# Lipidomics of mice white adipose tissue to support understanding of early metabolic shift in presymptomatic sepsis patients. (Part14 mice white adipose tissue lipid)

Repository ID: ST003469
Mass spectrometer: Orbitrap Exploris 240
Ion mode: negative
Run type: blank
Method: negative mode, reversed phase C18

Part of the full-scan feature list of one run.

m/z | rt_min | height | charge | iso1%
607.077 | 1.22 | 8.5e4 | 1 | 55
636.031 | 1.23 | 7.7e4 | 1 | 63
369.207 | 1.25 | 7.6e4 | - | -
310.870 | 1.28 | 7.4e4 | - | -
229.874 | 1.29 | 2.0e5 | - | -
581.957 | 1.38 | 1.0e5 | 1 | 46
571.928 | 1.38 | 6.5e4 | - | -
563.033 | 1.39 | 1.2e5 | 1 | 58
641.377 | 1.39 | 9.9e4 | - | -
254.957 | 1.39 | 9.5e4 | - | -
573.390 | 1.40 | 1.7e6 | 1 | 29
607.039 | 1.40 | 2.9e5 | 1 | 53
703.348 | 1.40 | 1.1e5 | - | -
572.384 | 1.40 | 9.5e4 | - | -
577.085 | 1.41 | 1.7e6 | 1 | 48
596.009 | 1.41 | 1.3e6 | 1 | 42
585.981 | 1.41 | 7.9e5 | 1 | 55
606.038 | 1.41 | 4.6e5 | - | -
589.975 | 1.41 | 2.6e5 | 1 | 39
204.974 | 1.41 | 1.8e5 | - | -
623.955 | 1.41 | 1.0e5 | 1 | 42
621.958 | 1.41 | 8.0e4 | 1 | 42
645.992 | 1.41 | 7.2e4 | - | -
456.862 | 1.41 | 7.2e4 | - | -
621.092 | 1.41 | 6.9e4 | - | -
421.841 | 1.42 | 6.3e4 | - | -
485.338 | 1.47 | 4.2e5 | 1 | 24
632.817 | 1.47 | 7.5e4 | - | -
231.871 | 1.53 | 8.4e4 | - | -
217.850 | 1.55 | 6.0e4 | - | -
681.296 | 1.56 | 1.4e5 | 1 | 38
698.286 | 1.56 | 6.6e4 | 1 | 34
219.175 | 1.65 | 2.7e5 | 1 | 16
473.073 | 1.79 | 6.6e4 | - | -
341.049 | 1.87 | 3.1e5 | - | -
663.994 | 1.99 | 2.4e5 | 1 | 44
651.104 | 2.00 | 1.0e6 | 1 | 52
670.028 | 2.00 | 6.6e5 | 1 | 52
659.999 | 2.00 | 6.0e5 | 1 | 58
680.057 | 2.00 | 2.1e5 | 1 | 59
697.973 | 2.00 | 1.1e5 | 1 | 45
695.976 | 2.00 | 7.7e4 | 1 | 49
454.134 | 2.03 | 6.7e4 | 1 | 31
492.108 | 2.15 | 2.8e5 | 1 | 18
454.134 | 2.15 | 2.7e5 | 1 | 21
490.111 | 2.15 | 2.2e5 | 1 | 27
320.886 | 2.17 | 1.4e5 | - | -
619.786 | 2.32 | 6.5e4 | - | -
607.059 | 2.39 | 8.7e4 | 1 | 38
255.770 | 2.41 | 9.9e4 | - | -
206.973 | 2.66 | 3.9e6 | 1 | 4
235.926 | 2.66 | 1.2e6 | 1 | 5
249.978 | 2.66 | 1.1e6 | 1 | 8
225.897 | 2.66 | 7.5e5 | - | -
239.949 | 2.66 | 6.6e5 | - | -
221.025 | 2.66 | 4.5e5 | - | -
352.853 | 2.66 | 4.0e5 | - | -
241.946 | 2.66 | 2.6e5 | - | -
227.894 | 2.66 | 2.5e5 | - | -
205.988 | 2.66 | 2.0e5 | - | -
239.903 | 2.66 | 1.4e5 | - | -
482.812 | 2.66 | 1.1e5 | - | -
420.841 | 2.66 | 8.9e4 | - | -
307.936 | 2.66 | 8.3e4 | - | -
262.858 | 2.66 | 7.6e4 | - | -
233.930 | 2.66 | 6.7e4 | - | -
323.997 | 2.66 | 6.5e4 | - | -
247.983 | 2.66 | 6.1e4 | - | -
725.122 | 2.91 | 7.4e5 | 1 | 63
738.013 | 2.91 | 2.8e5 | 1 | 43
754.076 | 2.91 | 1.6e5 | 1 | 53
655.159 | 2.91 | 7.6e4 | 1 | 56
310.858 | 2.91 | 6.3e4 | - | -
734.018 | 2.92 | 6.5e5 | 1 | 55
744.047 | 2.92 | 5.0e5 | 1 | 59
771.992 | 2.92 | 9.4e4 | 1 | 50
769.995 | 2.93 | 6.8e4 | - | -
482.165 | 3.00 | 6.8e4 | - | -
426.103 | 3.02 | 7.9e4 | - | -
416.074 | 3.03 | 4.5e5 | 1 | 19
420.068 | 3.03 | 1.5e5 | 1 | 17
384.160 | 3.03 | 8.1e4 | - | -
223.839 | 3.10 | 1.2e5 | - | -
494.245 | 3.13 | 8.3e4 | - | -
482.166 | 3.14 | 4.6e5 | 1 | 32
518.142 | 3.14 | 4.5e5 | 1 | 24
522.136 | 3.14 | 1.2e5 | - | -
492.194 | 3.14 | 6.8e4 | - | -
377.272 | 3.31 | 6.5e4 | - | -
681.078 | 3.37 | 2.1e5 | 1 | 58
693.969 | 3.37 | 7.1e4 | 1 | 58
681.942 | 3.37 | 6.4e4 | - | -
689.973 | 3.38 | 2.0e5 | 1 | 57
700.002 | 3.38 | 1.3e5 | 1 | 56
810.034 | 3.73 | 9.1e5 | 1 | 59
799.141 | 3.73 | 7.0e5 | 1 | 69
387.097 | 3.73 | 6.1e4 | 1 | 37
806.041 | 3.73 | 6.1e4 | - | -
808.037 | 3.74 | 8.3e5 | 1 | 68
818.065 | 3.74 | 5.6e5 | 1 | 78
846.011 | 3.74 | 1.9e5 | 1 | 47
729.177 | 3.74 | 1.9e5 | 1 | 66
828.095 | 3.74 | 1.5e5 | - | -
829.096 | 3.74 | 1.4e5 | 1 | 73
844.014 | 3.74 | 1.1e5 | 1 | 64
212.911 | 3.88 | 7.1e4 | - | -
412.192 | 4.01 | 6.6e4 | 1 | 31
444.105 | 4.02 | 5.1e5 | 1 | 21
448.099 | 4.02 | 1.4e5 | 1 | 25
454.134 | 4.02 | 9.5e4 | 1 | 27
225.798 | 4.03 | 7.8e4 | - | -
227.496 | 4.13 | 1.0e5 | - | -
755.096 | 4.34 | 1.5e5 | - | -
763.992 | 4.35 | 2.0e5 | 1 | 61
774.021 | 4.35 | 1.1e5 | 1 | 59
767.988 | 4.35 | 9.0e4 | 1 | 45
757.096 | 4.36 | 6.6e4 | - | -
753.963 | 4.36 | 6.0e4 | 1 | 66
756.097 | 4.37 | 8.0e4 | - | -
776.019 | 4.39 | 9.3e4 | - | -
755.961 | 4.39 | 7.3e4 | - | -
892.084 | 4.74 | 3.7e5 | 1 | 67
902.113 | 4.74 | 9.7e4 | 1 | 45
884.053 | 4.75 | 6.4e5 | 1 | 65
882.055 | 4.75 | 5.0e5 | 1 | 82
873.159 | 4.75 | 4.0e5 | 1 | 81
803.196 | 4.75 | 1.9e5 | 1 | 71
920.029 | 4.75 | 1.2e5 | 1 | 63
918.032 | 4.75 | 1.0e5 | 1 | 53
838.011 | 5.70 | 1.3e5 | 1 | 73
848.040 | 5.71 | 6.1e4 | 1 | 78
840.008 | 5.73 | 1.5e5 | 1 | 64
829.980 | 5.73 | 6.6e4 | 1 | 70
829.115 | 5.78 | 7.8e4 | - | -
828.562 | 6.04 | 1.7e5 | 1 | 51
339.916 | 6.11 | 1.1e5 | - | -
958.072 | 6.14 | 4.2e5 | 1 | 75
956.074 | 6.14 | 3.3e5 | 1 | 91
947.178 | 6.14 | 2.5e5 | 1 | 85
877.215 | 6.14 | 1.6e5 | 1 | 80
994.049 | 6.14 | 7.8e4 | 1 | 71
968.101 | 6.15 | 2.3e5 | 1 | 65
966.103 | 6.16 | 2.1e5 | 1 | 97
753.541 | 6.33 | 7.5e4 | 1 | 53
818.066 | 6.51 | 7.9e4 | 1 | 79
252.927 | 6.52 | 6.5e4 | - | -
740.546 | 6.53 | 1.1e6 | 1 | 43
563.262 | 6.54 | 1.9e5 | 1 | 41
593.122 | 6.54 | 1.6e5 | - | -
597.240 | 6.54 | 9.2e4 | 1 | 48
739.540 | 6.54 | 7.8e4 | - | -
870.504 | 6.54 | 7.4e4 | 1 | 37
595.120 | 6.54 | 6.4e4 | 1 | 59
553.233 | 6.55 | 8.0e5 | 1 | 28
808.533 | 6.55 | 8.1e4 | 1 | 69
607.268 | 6.55 | 6.4e4 | 1 | 52
557.227 | 6.56 | 2.3e5 | 1 | 35
576.239 | 6.56 | 7.0e4 | 1 | 37
259.816 | 6.57 | 8.4e4 | - | -
482.811 | 6.59 | 8.1e4 | - | -
203.082 | 6.59 | 7.9e4 | - | -
203.074 | 6.59 | 7.0e4 | - | -
489.829 | 6.79 | 1.1e5 | - | -
782.637 | 6.96 | 8.9e5 | 1 | 46
850.624 | 6.96 | 9.5e4 | 1 | 48
220.845 | 7.07 | 7.0e4 | - | -
212.911 | 7.20 | 1.0e5 | - | -
912.030 | 7.56 | 6.4e4 | 1 | 54
1021.196 | 8.00 | 1.6e5 | 1 | 97
1032.090 | 8.02 | 3.5e5 | 1 | 72
1030.092 | 8.02 | 2.5e5 | 1 | 85
953.233 | 8.02 | 9.8e4 | 1 | 56
1024.196 | 8.02 | 8.3e4 | 1 | 58
1040.121 | 8.03 | 1.9e5 | - | -
1042.120 | 8.03 | 1.8e5 | 1 | 74
1023.195 | 8.06 | 1.4e5 | - | -
952.234 | 8.06 | 1.2e5 | - | -
1041.122 | 8.07 | 1.6e5 | - | -
951.233 | 8.07 | 1.0e5 | - | -
219.845 | 8.08 | 7.7e5 | - | -
349.944 | 8.08 | 1.0e5 | - | -
1044.119 | 8.08 | 9.7e4 | - | -
221.842 | 8.09 | 5.2e5 | - | -
359.973 | 8.09 | 6.1e4 | - | -
215.868 | 8.11 | 5.7e5 | - | -
217.866 | 8.11 | 4.2e5 | - | -
229.920 | 8.11 | 3.8e5 | 1 | 5
313.968 | 8.11 | 1.9e5 | - | -
365.884 | 8.11 | 1.4e5 | - | -
227.894 | 8.11 | 1.2e5 | - | -
241.946 | 8.11 | 1.1e5 | - | -
933.577 | 8.11 | 1.0e5 | 1 | 57
297.908 | 8.11 | 8.0e4 | - | -
550.798 | 8.11 | 7.6e4 | - | -
307.935 | 8.11 | 7.4e4 | - | -
285.853 | 8.11 | 6.5e4 | - | -
323.997 | 8.11 | 6.4e4 | - | -
299.905 | 8.11 | 6.0e4 | - | -
797.603 | 8.12 | 3.4e6 | 1 | 48
303.939 | 8.12 | 2.1e5 | 1 | 15
927.561 | 8.12 | 1.9e5 | 1 | 46
265.850 | 8.12 | 9.7e4 | - | -
849.565 | 8.12 | 7.5e4 | - | -
351.941 | 8.12 | 6.2e4 | - | -
796.597 | 8.13 | 2.4e5 | - | -
995.548 | 8.13 | 1.1e5 | 1 | 49
787.575 | 8.13 | 1.1e5 | 1 | 44
263.852 | 8.13 | 6.5e4 | - | -
814.593 | 8.13 | 6.3e4 | - | -
865.591 | 8.14 | 2.9e5 | 1 | 54
275.824 | 8.14 | 1.0e5 | - | -
219.863 | 8.14 | 6.7e4 | - | -
626.252 | 8.15 | 7.4e4 | - | -
618.221 | 8.16 | 7.2e4 | 1 | 35
607.328 | 8.18 | 6.5e4 | 1 | 51
212.911 | 8.20 | 9.0e4 | - | -
341.913 | 8.71 | 9.2e4 | - | -
709.551 | 8.72 | 1.6e5 | 1 | 41
557.816 | 8.90 | 6.1e4 | - | -
616.224 | 9.08 | 1.0e5 | - | -
372.901 | 9.09 | 1.9e5 | - | -
201.802 | 9.09 | 1.3e5 | - | -
265.148 | 9.09 | 1.0e5 | - | -
205.840 | 9.10 | 7.6e5 | - | -
288.936 | 9.10 | 2.3e5 | - | -
297.153 | 9.10 | 2.0e5 | - | -
207.837 | 9.11 | 7.7e5 | - | -
311.169 | 9.11 | 4.3e5 | - | -
209.834 | 9.11 | 2.9e5 | - | -
218.817 | 9.11 | 1.1e5 | - | -
638.833 | 9.11 | 1.0e5 | - | -
326.188 | 9.11 | 9.5e4 | - | -
293.179 | 9.11 | 6.5e4 | - | -
508.876 | 9.13 | 1.5e5 | - | -
421.226 | 9.13 | 1.2e5 | 1 | 31
491.359 | 9.13 | 6.9e4 | - | -
339.200 | 9.14 | 2.5e5 | 1 | 26
440.889 | 9.14 | 2.4e5 | 1 | 10
312.172 | 9.15 | 7.7e4 | - | -
255.822 | 9.16 | 2.1e5 | - | -
257.819 | 9.17 | 2.0e5 | - | -
308.908 | 9.20 | 1.0e5 | - | -
232.764 | 9.70 | 6.6e4 | - | -
352.853 | 9.76 | 1.9e5 | - | -
212.911 | 9.76 | 1.2e5 | - | -
225.799 | 9.76 | 7.8e4 | - | -
227.796 | 9.76 | 6.4e4 | - | -
352.853 | 9.93 | 2.0e5 | - | -
241.946 | 9.93 | 1.2e5 | - | -
482.811 | 9.93 | 1.1e5 | - | -
618.786 | 9.93 | 8.5e4 | - | -
307.935 | 9.93 | 7.9e4 | - | -
339.916 | 9.94 | 1.0e5 | - | -
248.900 | 10.04 | 9.8e4 | - | -
212.911 | 10.23 | 7.8e4 | - | -
1096.216 | 10.45 | 9.5e4 | - | -
1025.252 | 10.45 | 6.6e4 | - | -
1107.110 | 10.46 | 1.5e5 | 1 | 103
1105.112 | 10.47 | 1.6e5 | - | -
1116.139 | 10.48 | 1.1e5 | - | -
1097.215 | 10.48 | 1.0e5 | - | -
1106.110 | 10.49 | 2.1e5 | - | -
1114.141 | 10.50 | 9.1e4 | 1 | 106
1026.253 | 10.50 | 7.3e4 | 1 | 86
1104.112 | 10.51 | 1.4e5 | - | -
1095.216 | 10.51 | 9.8e4 | - | -
1117.139 | 10.52 | 8.6e4 | 1 | 72
351.941 | 10.67 | 8.2e4 | - | -
321.904 | 10.94 | 1.1e5 | - | -
305.936 | 11.61 | 1.4e5 | - | -
212.911 | 11.90 | 6.0e4 | - | -
341.913 | 12.02 | 1.0e5 | - | -
303.939 | 12.11 | 2.3e5 | - | -
352.853 | 12.11 | 1.8e5 | - | -
283.856 | 12.11 | 1.2e5 | - | -
349.944 | 12.11 | 1.0e5 | - | -
307.935 | 12.11 | 6.8e4 | - | -
323.997 | 12.11 | 6.8e4 | - | -
256.940 | 12.11 | 6.4e4 | - | -
227.496 | 12.13 | 1.3e5 | - | -
230.843 | 12.13 | 6.9e4 | - | -
220.814 | 12.20 | 1.0e5 | - | -
200.859 | 12.22 | 1.8e5 | - | -
212.911 | 12.22 | 1.0e5 | - | -
228.846 | 12.40 | 9.6e4 | - | -
352.853 | 12.59 | 2.1e5 | - | -
212.911 | 12.70 | 1.0e5 | - | -
225.798 | 12.70 | 8.7e4 | - | -
200.859 | 12.72 | 1.4e5 | - | -
227.796 | 12.72 | 6.1e4 | - | -
200.859 | 13.00 | 6.8e4 | - | -
294.885 | 13.06 | 1.1e5 | - | -
225.798 | 13.07 | 9.4e4 | - | -
227.796 | 13.07 | 7.9e4 | - | -
273.827 | 13.08 | 9.9e4 | - | -
297.908 | 13.09 | 6.7e4 | - | -
297.869 | 13.13 | 1.6e5 | - | -
339.200 | 13.16 | 2.4e5 | 1 | 21
522.195 | 13.16 | 7.6e4 | - | -
877.215 | 13.17 | 7.4e4 | - | -
201.071 | 13.17 | 6.5e4 | - | -
202.079 | 13.18 | 8.3e5 | - | -
1180.128 | 13.18 | 7.7e5 | 1 | 77
1217.104 | 13.18 | 1.3e5 | 1 | 64
1216.104 | 13.18 | 1.1e5 | - | -
1089.243 | 13.18 | 9.5e4 | - | -
420.068 | 13.18 | 7.8e4 | - | -
314.079 | 13.18 | 7.5e4 | - | -
307.897 | 13.18 | 7.2e4 | - | -
1178.129 | 13.19 | 4.8e5 | 1 | 100
1190.157 | 13.19 | 4.5e5 | 1 | 71
1101.270 | 13.19 | 4.1e5 | 1 | 66
1099.271 | 13.19 | 3.5e5 | 1 | 104
1188.159 | 13.19 | 3.5e5 | 1 | 87
1169.238 | 13.19 | 2.6e5 | 1 | 99
203.087 | 13.19 | 2.5e5 | - | -
299.866 | 13.19 | 1.3e5 | - | -
203.074 | 13.19 | 1.2e5 | - | -
1090.242 | 13.19 | 1.2e5 | - | -
1116.262 | 13.19 | 1.1e5 | 1 | 95
1198.187 | 13.19 | 8.7e4 | 1 | 114
1201.131 | 13.19 | 7.4e4 | - | -
1203.134 | 13.19 | 7.2e4 | 1 | 86
507.121 | 13.19 | 7.1e4 | 1 | 42
387.097 | 13.19 | 6.5e4 | - | -
502.138 | 13.20 | 3.7e5 | - | -
493.242 | 13.20 | 2.9e5 | - | -
418.071 | 13.20 | 1.6e5 | - | -
1091.241 | 13.20 | 1.4e5 | 1 | 89
606.195 | 13.20 | 1.3e5 | - | -
1167.257 | 13.20 | 1.3e5 | 1 | 73
326.188 | 13.20 | 9.1e4 | - | -
1257.146 | 13.20 | 6.8e4 | - | -
492.109 | 13.21 | 2.6e5 | - | -
203.082 | 13.21 | 8.8e4 | - | -
433.871 | 13.21 | 7.1e4 | - | -
494.106 | 13.22 | 2.4e5 | 1 | 30
244.895 | 13.22 | 1.1e5 | - | -
232.915 | 13.23 | 7.2e4 | - | -
505.137 | 13.24 | 7.4e4 | - | -
240.059 | 13.24 | 6.6e4 | - | -
503.140 | 13.25 | 1.2e5 | - | -
493.111 | 13.25 | 7.3e4 | - | -
416.074 | 13.27 | 1.7e5 | - | -
512.166 | 13.28 | 1.9e5 | - | -
607.328 | 13.28 | 1.1e5 | - | -
616.224 | 13.29 | 2.4e5 | - | -
496.103 | 13.29 | 9.8e4 | - | -
628.250 | 13.29 | 6.1e4 | - | -
221.889 | 13.30 | 2.1e5 | - | -
494.244 | 13.30 | 7.5e4 | - | -
456.131 | 13.30 | 7.3e4 | - | -
356.923 | 13.30 | 6.3e4 | - | -
544.184 | 13.31 | 6.1e4 | - | -
608.192 | 13.32 | 1.2e5 | - | -
259.934 | 13.32 | 1.0e5 | - | -
619.223 | 13.32 | 8.2e4 | - | -
504.135 | 13.33 | 2.6e5 | - | -
747.384 | 13.33 | 2.5e5 | 1 | 35
576.863 | 13.33 | 9.4e4 | - | -
346.881 | 13.33 | 7.9e4 | - | -
219.892 | 13.34 | 2.5e5 | - | -
626.252 | 13.34 | 1.2e5 | 1 | 48
751.380 | 13.34 | 7.7e4 | - | -
677.544 | 13.34 | 6.4e4 | - | -
609.557 | 13.35 | 2.0e5 | 1 | 40
618.221 | 13.35 | 1.7e5 | - | -
757.412 | 13.35 | 1.2e5 | 1 | 37
594.123 | 13.35 | 8.1e4 | - | -
491.359 | 13.36 | 1.8e5 | 1 | 41
514.164 | 13.36 | 6.5e4 | - | -
427.858 | 13.36 | 6.4e4 | - | -
444.105 | 13.39 | 1.5e5 | 1 | 26
574.177 | 13.39 | 8.6e4 | 1 | 44
501.858 | 13.39 | 6.6e4 | - | -
1025.162 | 13.40 | 8.2e4 | 1 | 73
223.886 | 13.41 | 8.1e4 | - | -
599.528 | 13.41 | 6.3e4 | 1 | 53
617.226 | 13.42 | 9.8e4 | - | -
626.547 | 13.42 | 9.1e4 | - | -
420.841 | 13.43 | 1.0e5 | - | -
576.174 | 13.44 | 6.8e4 | - | -
692.340 | 13.45 | 1.7e5 | - | -
446.102 | 13.45 | 1.4e5 | - | -
743.138 | 13.45 | 8.1e4 | - | -
878.215 | 13.45 | 6.5e4 | - | -
300.902 | 13.47 | 9.8e4 | - | -
805.195 | 13.48 | 6.3e4 | - | -
310.931 | 13.49 | 2.6e5 | - | -
965.195 | 13.51 | 6.2e4 | 1 | 90
951.233 | 13.53 | 8.0e4 | 1 | 80
1118.143 | 13.56 | 7.2e4 | 1 | 87
1120.144 | 13.57 | 8.9e4 | 1 | 66
1264.177 | 13.60 | 4.5e5 | 1 | 90
1241.278 | 13.60 | 1.3e5 | 1 | 86
1277.152 | 13.60 | 8.9e4 | 1 | 71
1290.121 | 13.60 | 8.3e4 | - | -
1190.279 | 13.60 | 7.6e4 | - | -
1254.148 | 13.61 | 7.5e5 | 1 | 77
1252.149 | 13.61 | 4.4e5 | 1 | 112
